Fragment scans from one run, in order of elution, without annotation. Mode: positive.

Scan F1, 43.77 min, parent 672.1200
low (below 5%) at m/z 89.0603; 133.0860; 365.0633.
mid (5-25%) at m/z 284.2301; 283.2267; 285.1848.
high (25-60%) at m/z 348.0558.
top (above 60% of base peak) at m/z 347.0525.

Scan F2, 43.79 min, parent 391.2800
low (below 5%) at m/z 57.0707; 286.1884; 346.2093; 282.1568; 254.1618; 314.1829; 323.1640; 253.1224; 223.1480.
mid (5-25%) at m/z 295.1690; 167.0339; 71.0862; 253.1585; 285.1847; 281.1535; 345.2058; 313.1796; 235.1480; 296.1725; 327.1953; 355.1902.
top (above 60% of base peak) at m/z 149.0233.

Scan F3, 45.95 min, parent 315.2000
low (below 5%) at m/z 227.1430; 57.0707; 241.1200; 199.1116; 95.0859; 109.1014; 71.0862; 167.0468; 227.1793; 188.1151; 213.1273; 255.1741.
mid (5-25%) at m/z 149.0597; 150.0266; 269.1897; 185.0574; 279.2320; 297.1847.
high (25-60%) at m/z 92.0580; 149.0233.
top (above 60% of base peak) at m/z 187.1116; 91.0547.

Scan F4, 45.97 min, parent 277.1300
low (below 5%) at m/z 203.0912; 133.0495; 129.0183; 158.0527; 185.0443.
top (above 60% of base peak) at m/z 157.0494.

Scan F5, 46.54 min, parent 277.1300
low (below 5%) at m/z 203.0914; 133.0496; 165.0547; 129.0184; 185.0445.
mid (5-25%) at m/z 221.1171.
top (above 60% of base peak) at m/z 157.0495.

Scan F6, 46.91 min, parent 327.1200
low (below 5%) at m/z 309.2420; 95.0164; 233.0361; 309.2212; 312.0523; 298.0789; 272.0632; 291.2314; 282.0467; 267.1744; 267.2104; 95.0859; 109.1015; 153.0699; 309.1852; 285.2212.
mid (5-25%) at m/z 98.9846; 311.0503; 174.9921.
top (above 60% of base peak) at m/z 327.1218; 271.0598.

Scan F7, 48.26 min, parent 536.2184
mid (5-25%) at m/z 449.1372; 435.1703; 422.1616; 536.2180; 379.1075; 450.1439; 489.2175; 488.2097; 432.1331; 392.1028; 475.2018; 366.0997; 69.0706; 433.1570.
high (25-60%) at m/z 367.1076; 307.2631; 405.1232; 299.0617.
top (above 60% of base peak) at m/z 420.1467; 468.1554; 421.1541; 419.1395.

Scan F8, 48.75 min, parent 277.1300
low (below 5%) at m/z 133.0495; 203.0913; 129.0183; 221.1170; 183.1168; 185.0444; 158.0527.
high (25-60%) at m/z 235.1690.
top (above 60% of base peak) at m/z 157.0494.

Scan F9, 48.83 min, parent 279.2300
low (below 5%) at m/z 236.1724; 150.0265; 158.0528; 167.0338; 157.0495.
mid (5-25%) at m/z 57.0706; 279.2315.
top (above 60% of base peak) at m/z 149.0232.

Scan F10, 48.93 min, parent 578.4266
low (below 5%) at m/z 177.1120; 95.0860; 279.2319; 109.1014; 81.0704; 163.1480; 59.0500.
mid (5-25%) at m/z 305.2471; 133.0859; 89.0602; 261.2209; 243.2105; 324.2610.
top (above 60% of base peak) at m/z 323.2576.

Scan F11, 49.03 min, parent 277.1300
low (below 5%) at m/z 203.0914; 133.0496; 129.0184; 158.0528; 185.0445.
mid (5-25%) at m/z 235.1692.
top (above 60% of base peak) at m/z 157.0495.

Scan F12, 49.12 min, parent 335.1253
low (below 5%) at m/z 239.1792; 281.1898; 300.2039; 123.1170; 165.0910; 147.0804; 229.1221; 109.1015; 294.2404; 257.1899; 59.0612; 253.0157; 189.0911; 69.0706; 149.0232; 253.1948; 191.1429.
mid (5-25%) at m/z 318.2142; 299.2003; 271.2054.
top (above 60% of base peak) at m/z 335.1249; 317.2108.

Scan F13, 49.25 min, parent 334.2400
low (below 5%) at m/z 239.1792; 165.0910; 189.0910; 229.1223; 257.1897; 123.1170; 109.1015; 147.0804.
mid (5-25%) at m/z 299.2003; 318.2143; 271.2055; 281.1898.
top (above 60% of base peak) at m/z 317.2108.

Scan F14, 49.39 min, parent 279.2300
low (below 5%) at m/z 158.0528; 95.0860; 109.1015; 150.0266; 157.0496; 167.0339; 123.1170; 81.0705.
mid (5-25%) at m/z 279.2317; 57.0707.
top (above 60% of base peak) at m/z 149.0233.

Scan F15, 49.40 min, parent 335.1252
low (below 5%) at m/z 239.1793; 189.0909; 229.1223; 165.0910; 147.0804; 257.1899; 123.1171.
mid (5-25%) at m/z 299.2005; 271.2055; 300.2039; 281.1900.
high (25-60%) at m/z 318.2144.
top (above 60% of base peak) at m/z 317.2110; 335.1251.

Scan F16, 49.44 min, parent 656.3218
low (below 5%) at m/z 249.1638; 133.0861; 285.1843; 251.1067; 345.2057; 203.0856; 267.1011.
mid (5-25%) at m/z 327.1954; 295.1693; 355.1902; 205.1012; 105.0339; 337.1795; 267.1743; 193.1013; 339.1931; 309.1849; 277.1587; 89.0603; 250.0939.
top (above 60% of base peak) at m/z 249.0909; 221.0961.

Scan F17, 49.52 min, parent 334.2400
low (below 5%) at m/z 318.2142; 239.1794; 229.1223; 189.0910; 257.1898; 165.0910; 109.1015; 123.1170; 147.0805.
mid (5-25%) at m/z 299.2004; 271.2055; 281.1899.
top (above 60% of base peak) at m/z 317.2109.

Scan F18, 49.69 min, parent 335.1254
low (below 5%) at m/z 239.1793; 189.0911; 257.1899; 165.0911; 147.0805; 229.1224; 123.1171; 109.1015; 149.1325; 272.2089; 169.1012; 294.2403; 191.1431.
mid (5-25%) at m/z 299.2005; 271.2056; 281.1900; 300.2039.
high (25-60%) at m/z 318.2144.
top (above 60% of base peak) at m/z 317.2110; 335.1252.

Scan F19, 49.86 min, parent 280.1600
low (below 5%) at m/z 167.0338.
mid (5-25%) at m/z 57.0706; 150.0264.
top (above 60% of base peak) at m/z 149.0232.

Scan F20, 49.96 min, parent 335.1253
low (below 5%) at m/z 239.1793; 300.2038; 123.1170; 189.0910; 294.2403; 165.0910; 257.1896; 109.1015; 229.1220; 147.0804; 59.0612; 149.1325; 191.1430; 149.0234.
mid (5-25%) at m/z 299.2004; 271.2055; 281.1900.
high (25-60%) at m/z 318.2143.
top (above 60% of base peak) at m/z 335.1250; 317.2109.

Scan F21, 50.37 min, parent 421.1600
low (below 5%) at m/z 317.1169; 205.0496; 71.0863; 219.0653; 202.0988; 149.0233; 85.1018.
mid (5-25%) at m/z 421.1645; 279.0651; 375.1588; 363.1225; 361.1069; 333.1119; 390.1414; 319.0963; 335.1233; 404.1600.
high (25-60%) at m/z 403.1539; 385.1433; 345.1120.
top (above 60% of base peak) at m/z 334.1197; 389.1381.

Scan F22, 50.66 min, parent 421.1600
low (below 5%) at m/z 386.1464; 71.0863; 346.1158; 219.0653; 367.1330; 191.0702; 149.0233; 373.1428.
mid (5-25%) at m/z 421.1644; 333.1118; 279.0651; 388.1303; 404.1585; 319.0960.
high (25-60%) at m/z 375.1589; 389.1381; 363.1225; 361.1068.
top (above 60% of base peak) at m/z 385.1432; 403.1538; 345.1119; 334.1197.

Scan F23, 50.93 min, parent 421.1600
low (below 5%) at m/z 386.1465; 335.1230; 149.0233; 71.0863; 219.0652; 317.1173; 346.1153; 360.0990.
mid (5-25%) at m/z 421.1645; 333.1119; 279.0650; 388.1301; 319.0963; 404.1580.
high (25-60%) at m/z 375.1590; 363.1225; 361.1069; 389.1381.
top (above 60% of base peak) at m/z 334.1197; 385.1432; 403.1538; 345.1120.

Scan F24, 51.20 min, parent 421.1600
low (below 5%) at m/z 335.1230; 317.1169; 71.0863; 219.0652; 85.1018.
mid (5-25%) at m/z 403.1539; 385.1432; 279.0650; 345.1119; 421.1644; 389.1382; 375.1589; 363.1224; 361.1070; 333.1119; 319.0964.
top (above 60% of base peak) at m/z 334.1196.

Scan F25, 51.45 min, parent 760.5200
low (below 5%) at m/z 111.1171; 89.0603; 133.0860; 257.2263; 575.5033; 133.1012; 147.1168.
mid (5-25%) at m/z 185.0768.
high (25-60%) at m/z 329.2473.
top (above 60% of base peak) at m/z 184.0733.

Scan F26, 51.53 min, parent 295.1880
low (below 5%) at m/z 277.2162; 204.0950; 183.0629; 95.0861; 109.1016; 149.0234; 97.1018; 83.0862; 81.0706; 258.2303; 171.1381; 121.1014.
mid (5-25%) at m/z 203.0915; 158.0530.
high (25-60%) at m/z 157.0496.
top (above 60% of base peak) at m/z 295.1880.

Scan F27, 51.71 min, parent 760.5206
low (below 5%) at m/z 133.0860; 257.2262; 89.0602; 575.5031; 133.1012; 147.1168; 186.0777.
mid (5-25%) at m/z 185.0767; 111.1171.
high (25-60%) at m/z 329.2472.
top (above 60% of base peak) at m/z 184.0733.

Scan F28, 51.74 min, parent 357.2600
low (below 5%) at m/z 302.0737; 177.0910; 257.0806; 250.1881; 161.0960.
mid (5-25%) at m/z 249.1847; 255.0650; 284.0633; 179.0338; 123.0442.
high (25-60%) at m/z 301.0704.
top (above 60% of base peak) at m/z 283.0598; 357.2607.

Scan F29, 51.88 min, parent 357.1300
low (below 5%) at m/z 177.0911; 284.0635; 250.1882; 161.0961; 257.0807; 339.1227; 357.1334; 115.0393; 302.0737.
mid (5-25%) at m/z 249.1849; 255.0651; 179.0339; 123.0443.
high (25-60%) at m/z 301.0705.
top (above 60% of base peak) at m/z 283.0600.

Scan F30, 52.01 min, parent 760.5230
low (below 5%) at m/z 111.1171; 575.5030; 257.2261; 133.0860; 133.1012; 89.0602; 186.0775.
mid (5-25%) at m/z 329.2471; 185.0766.
top (above 60% of base peak) at m/z 184.0732.

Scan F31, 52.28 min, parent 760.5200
low (below 5%) at m/z 575.5032; 111.1171; 186.0775.
mid (5-25%) at m/z 329.2472; 185.0767.
top (above 60% of base peak) at m/z 184.0733.

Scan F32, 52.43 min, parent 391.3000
low (below 5%) at m/z 150.0266; 95.0860; 69.0706; 303.2108; 98.9847; 163.1480; 349.1433; 267.1742.
mid (5-25%) at m/z 391.2997; 167.0339; 71.0862; 373.2888; 227.1429; 57.0707; 321.2213.
top (above 60% of base peak) at m/z 149.0233.

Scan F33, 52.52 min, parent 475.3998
low (below 5%) at m/z 107.0494; 89.0602; 69.0705; 133.0860; 59.0499; 83.0861; 149.0596; 456.3662; 457.3888; 59.0612; 395.2944.
mid (5-25%) at m/z 223.1180; 155.0190; 153.0033; 221.1021; 378.3235; 325.2734; 407.3004.
high (25-60%) at m/z 391.3055; 475.3997.
top (above 60% of base peak) at m/z 171.0139; 239.1128.

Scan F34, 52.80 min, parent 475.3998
low (below 5%) at m/z 221.1022; 69.0706; 107.0495; 81.0705; 89.0603; 149.0598; 59.0500; 459.3106; 392.3086; 95.0860; 240.1138; 172.0127.
mid (5-25%) at m/z 223.1180; 155.0191; 153.0035; 407.3003; 378.3238; 325.2735.
high (25-60%) at m/z 475.3997; 391.3057.
top (above 60% of base peak) at m/z 171.0140; 239.1129.

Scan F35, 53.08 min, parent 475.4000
low (below 5%) at m/z 107.0495; 149.0598; 325.2735; 378.3239; 69.0706; 459.3099; 441.3013; 89.0603; 457.3900; 172.0130; 59.0612; 59.0499; 389.2899.
mid (5-25%) at m/z 223.1180; 155.0190; 153.0034; 221.1023; 407.3001.
high (25-60%) at m/z 475.3996; 391.3056.
top (above 60% of base peak) at m/z 171.0139; 239.1128.

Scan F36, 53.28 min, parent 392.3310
low (below 5%) at m/z 57.0707; 69.0706; 111.1172; 74.0971; 175.1481; 133.1013.
mid (5-25%) at m/z 167.0339; 71.0863; 150.0267; 98.9846.
top (above 60% of base peak) at m/z 392.3311; 149.0233.

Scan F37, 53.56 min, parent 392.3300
low (below 5%) at m/z 69.0706; 168.0373; 111.1172; 373.2890.
mid (5-25%) at m/z 167.0339; 71.0863; 150.0267; 98.9846; 57.0707.
top (above 60% of base peak) at m/z 149.0234; 392.3318.

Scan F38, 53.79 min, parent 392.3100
low (below 5%) at m/z 171.1381; 143.1067; 69.0706; 168.0375.
mid (5-25%) at m/z 167.0339; 71.0863; 150.0267; 98.9846; 57.0707.
high (25-60%) at m/z 392.3127.
top (above 60% of base peak) at m/z 149.0234.

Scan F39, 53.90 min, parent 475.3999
low (below 5%) at m/z 101.0602; 69.0707; 149.0599; 315.2320; 392.3086; 59.0612; 125.1328; 240.1129.
mid (5-25%) at m/z 223.1180; 155.0191; 153.0034; 407.3008; 107.0495; 221.1023; 441.3003.
high (25-60%) at m/z 475.3998; 391.3058.
top (above 60% of base peak) at m/z 171.0140; 239.1129.

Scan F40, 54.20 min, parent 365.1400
low (below 5%) at m/z 347.2947; 243.0992; 89.0603; 71.0862; 57.0708; 151.0965.
mid (5-25%) at m/z 98.9847; 253.0522; 88.0763.
high (25-60%) at m/z 251.0468.
top (above 60% of base peak) at m/z 365.1360; 252.0501.

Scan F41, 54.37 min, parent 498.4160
low (below 5%) at m/z 89.0602; 133.0859; 476.4021; 240.1149; 172.0129; 392.3080; 137.0082; 194.0303.
mid (5-25%) at m/z 391.3056; 475.3997; 155.0190; 223.1180; 153.0034; 221.1023; 327.2890; 59.0612; 407.3008; 87.0446.
high (25-60%) at m/z 239.1128.
top (above 60% of base peak) at m/z 171.0139.

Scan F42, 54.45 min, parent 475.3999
low (below 5%) at m/z 149.0598; 251.0466; 69.0706; 389.2897; 240.1141; 457.3879; 114.0916; 137.0086.
mid (5-25%) at m/z 223.1179; 155.0190; 153.0033; 221.1021; 407.3003; 107.0495.
high (25-60%) at m/z 475.3996; 391.3055.
top (above 60% of base peak) at m/z 171.0139; 239.1128.

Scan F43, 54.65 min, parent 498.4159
low (below 5%) at m/z 407.3005; 59.0612; 89.0602; 476.4020; 172.0129; 133.0860; 240.1143; 389.2892.
mid (5-25%) at m/z 391.3055; 475.3995; 223.1179; 155.0190; 153.0033; 221.1022; 327.2891; 87.0446.
high (25-60%) at m/z 239.1127.
top (above 60% of base peak) at m/z 171.0139.

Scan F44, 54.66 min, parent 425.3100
low (below 5%) at m/z 83.0861; 283.1692; 389.1743; 324.1338; 301.1796; 335.1275; 273.0284; 255.1740; 389.2834; 89.0603; 125.1327; 377.1742; 95.0861; 337.1432.
mid (5-25%) at m/z 323.1276; 325.1432; 379.1903; 425.3048; 407.2934; 408.1884; 69.0706.
top (above 60% of base peak) at m/z 407.1850.

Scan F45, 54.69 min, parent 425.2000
low (below 5%) at m/z 283.1690; 389.1745; 83.0861; 335.1273; 324.1338; 377.1748; 301.1797; 351.1226; 379.2991; 322.1192; 389.2836; 95.0860; 255.1740; 273.0286; 71.0862.
mid (5-25%) at m/z 323.1275; 325.1432; 379.1901; 407.2942; 69.0706; 408.1884.
top (above 60% of base peak) at m/z 407.1850.

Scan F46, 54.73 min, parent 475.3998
low (below 5%) at m/z 107.0495; 149.0598; 457.3890; 392.3081; 69.0706; 137.0085.
mid (5-25%) at m/z 223.1180; 155.0190; 153.0033; 221.1023; 407.3004.
high (25-60%) at m/z 391.3057; 475.3997.
top (above 60% of base peak) at m/z 171.0139; 239.1128.

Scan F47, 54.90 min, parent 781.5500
low (below 5%) at m/z 781.5549; 305.2474; 465.2374; 325.2738; 599.4966.
mid (5-25%) at m/z 86.0970; 575.5033; 721.4774; 576.5065; 722.4805.
high (25-60%) at m/z 597.4849; 598.4883.
top (above 60% of base peak) at m/z 184.0733; 146.9817.

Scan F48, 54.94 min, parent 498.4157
low (below 5%) at m/z 327.2892; 87.0446; 89.0602; 328.2712; 133.0860; 194.0300; 476.4020; 137.0084; 389.2895; 69.0706; 172.0129.
mid (5-25%) at m/z 475.3996; 155.0190; 223.1179; 153.0033; 221.1023; 407.3005.
high (25-60%) at m/z 239.1128; 391.3056.
top (above 60% of base peak) at m/z 171.0139.

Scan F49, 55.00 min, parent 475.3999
low (below 5%) at m/z 107.0495; 392.3079; 240.1141; 172.0127; 149.0597; 137.0084; 457.3872; 389.2896.
mid (5-25%) at m/z 223.1179; 155.0190; 153.0033; 221.1022; 407.3004.
high (25-60%) at m/z 391.3055; 475.3995.
top (above 60% of base peak) at m/z 171.0139; 239.1127.

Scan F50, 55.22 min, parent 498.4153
low (below 5%) at m/z 87.0446; 327.2889; 89.0602; 476.4010; 172.0129; 133.0859; 389.2897; 392.3079.
mid (5-25%) at m/z 475.3994; 223.1179; 153.0033; 155.0189; 221.1022; 407.3003.
high (25-60%) at m/z 239.1127; 391.3054.
top (above 60% of base peak) at m/z 171.0139.

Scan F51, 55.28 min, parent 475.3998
low (below 5%) at m/z 107.0495; 392.3082; 149.0598; 240.1147; 137.0084; 194.0301.
mid (5-25%) at m/z 223.1180; 155.0190; 153.0034; 221.1023; 407.3005.
high (25-60%) at m/z 475.3997; 391.3056.
top (above 60% of base peak) at m/z 171.0139; 239.1128.

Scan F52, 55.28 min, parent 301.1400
low (below 5%) at m/z 191.1794; 109.1015; 90.0555; 95.0860; 72.0451; 189.1120; 71.0863; 209.1900; 81.0704; 83.0861; 135.1170; 97.1017; 85.1018; 89.0602.
mid (5-25%) at m/z 273.2980; 283.2823; 287.2216; 283.2631; 62.0608.
high (25-60%) at m/z 282.2789; 301.1409.
top (above 60% of base peak) at m/z 272.2946.

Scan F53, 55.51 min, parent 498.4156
low (below 5%) at m/z 221.1024; 87.0446; 327.2889; 194.0302; 476.4025; 172.0130; 240.1134; 89.0603; 392.3076.
mid (5-25%) at m/z 475.3995; 155.0190; 223.1180; 153.0033; 407.3006.
high (25-60%) at m/z 239.1127; 391.3055.
top (above 60% of base peak) at m/z 171.0139.

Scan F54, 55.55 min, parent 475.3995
low (below 5%) at m/z 425.3044; 457.3891; 107.0495; 69.0706; 137.0083.
mid (5-25%) at m/z 223.1180; 155.0190; 153.0033; 221.1022; 407.3003.
high (25-60%) at m/z 475.3997; 391.3056.
top (above 60% of base peak) at m/z 171.0139; 239.1128.

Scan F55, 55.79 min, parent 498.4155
low (below 5%) at m/z 407.3009; 87.0446; 476.4020; 89.0603; 327.2893; 194.0300; 389.2901; 240.1132; 137.0085; 172.0129; 392.3077.
mid (5-25%) at m/z 475.3996; 153.0033; 155.0190; 223.1180; 221.1022.
high (25-60%) at m/z 239.1128; 391.3057.
top (above 60% of base peak) at m/z 171.0139.

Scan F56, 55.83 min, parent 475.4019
low (below 5%) at m/z 194.0300; 69.0706; 389.2891; 457.3889.
mid (5-25%) at m/z 223.1180; 155.0190; 153.0033; 221.1024; 407.3004.
high (25-60%) at m/z 475.3999; 391.3057.
top (above 60% of base peak) at m/z 171.0139; 239.1128.

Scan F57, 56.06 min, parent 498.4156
low (below 5%) at m/z 87.0446; 137.0083; 89.0602; 194.0301.
mid (5-25%) at m/z 475.3997; 153.0033; 223.1179; 155.0190; 221.1023; 407.3004.
high (25-60%) at m/z 239.1128; 391.3055.
top (above 60% of base peak) at m/z 171.0139.

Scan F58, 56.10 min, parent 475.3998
low (below 5%) at m/z 194.0298; 315.2321; 457.3892; 392.3084.
mid (5-25%) at m/z 223.1180; 155.0190; 153.0033; 221.1023; 407.3005.
high (25-60%) at m/z 475.3997; 391.3057.
top (above 60% of base peak) at m/z 171.0140; 239.1129.

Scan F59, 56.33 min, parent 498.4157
low (below 5%) at m/z 87.0447; 392.3082; 240.1139; 476.4027; 172.0128; 137.0085; 331.2628.
mid (5-25%) at m/z 475.3997; 153.0034; 155.0191; 223.1180; 221.1023; 407.3006.
high (25-60%) at m/z 239.1129; 391.3056.
top (above 60% of base peak) at m/z 171.0140.

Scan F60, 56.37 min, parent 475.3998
low (below 5%) at m/z 194.0298; 457.3892; 172.0128; 137.0085; 389.2892.
mid (5-25%) at m/z 223.1180; 155.0191; 153.0034; 221.1023; 407.3007.
high (25-60%) at m/z 239.1129; 475.3997; 391.3057.
top (above 60% of base peak) at m/z 171.0140.

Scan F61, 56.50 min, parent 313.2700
low (below 5%) at m/z 292.0840; 92.0581; 71.0862; 95.0860; 83.0861; 85.1017; 57.0707; 109.1014.
mid (5-25%) at m/z 313.2733.
high (25-60%) at m/z 149.0233.
top (above 60% of base peak) at m/z 91.0547.

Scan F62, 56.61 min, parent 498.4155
low (below 5%) at m/z 87.0446; 89.0602; 172.0130; 392.3078; 133.0859; 194.0302; 476.4034; 240.1139; 137.0085; 389.2893.
mid (5-25%) at m/z 391.3056; 475.3996; 155.0190; 153.0033; 223.1180; 221.1022; 407.3006.
high (25-60%) at m/z 239.1128.
top (above 60% of base peak) at m/z 171.0139.

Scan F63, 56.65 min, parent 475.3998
low (below 5%) at m/z 240.1138; 392.3080; 194.0300; 172.0132; 137.0083; 313.2740.
mid (5-25%) at m/z 223.1179; 155.0190; 153.0034; 221.1022; 407.3005.
high (25-60%) at m/z 475.3996; 391.3055.
top (above 60% of base peak) at m/z 171.0139; 239.1127.

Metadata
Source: Aspergillus nidulans
Mass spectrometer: Q Exactive
Preparation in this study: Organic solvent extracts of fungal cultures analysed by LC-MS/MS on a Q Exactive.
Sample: genotype: wild type; strain: FGSC A4; extract: organic solvent extract
Project: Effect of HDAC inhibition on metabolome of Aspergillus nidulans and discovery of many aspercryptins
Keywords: HDAC inhibition, natural products, Secondary Metabolites, aspercryptin, fellutamide
Accession: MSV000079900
